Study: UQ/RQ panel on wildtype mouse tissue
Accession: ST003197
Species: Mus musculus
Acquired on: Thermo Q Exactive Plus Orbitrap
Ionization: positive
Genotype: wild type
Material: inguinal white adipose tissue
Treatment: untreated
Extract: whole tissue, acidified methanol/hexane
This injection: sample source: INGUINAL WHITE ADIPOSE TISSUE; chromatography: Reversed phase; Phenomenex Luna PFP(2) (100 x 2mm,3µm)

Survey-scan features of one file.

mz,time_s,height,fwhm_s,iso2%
843.7,567,2.0e4,5,-
601.5,567,1.8e4,2,-
757.6,567,1.6e4,2,-
657.5,567,1.6e4,2,-
717.5,567,1.3e4,8,-
646.8,567,1.1e4,3,-
656.5,567,1.0e4,3,-
857.7,568,3.0e4,2,-
877.7,568,1.7e4,4,-
774.6,568,1.6e4,12,-
659.5,568,1.3e4,1,-
833.6,568,1.3e4,5,-
873.7,568,1.1e4,2,-
614.8,568,1.0e4,7,-
796.6,568,9.8e3,1,-
728.5,568,8.8e3,19,-
743.5,568,9.7e3,2,-
794.6,568,9.5e3,6,-
822.6,568,1.0e4,6,-
684.4,568,9.1e3,3,-
613.6,568,2.7e4,2,-
943.7,568,2.5e4,3,-
757.6,568,1.7e4,1,-
829.6,568,1.5e4,2,-
775.6,568,2.0e4,15,-
604.6,568,1.8e4,1,-
659.5,569,1.3e4,1,-
696.7,569,2.0e4,2,-
817.5,569,1.0e4,4,-
668.6,569,2.6e4,2,-
611.5,569,9.9e3,3,-
639.6,569,8.7e3,2,-
857.7,569,2.6e4,1,-
613.6,569,2.3e4,1,-
659.5,569,1.5e4,2,-
873.7,569,9.6e3,3,-
631.5,570,1.6e4,11,-
757.6,570,1.4e4,1,-
661.5,570,1.1e4,2,-
611.6,570,9.8e3,1,-
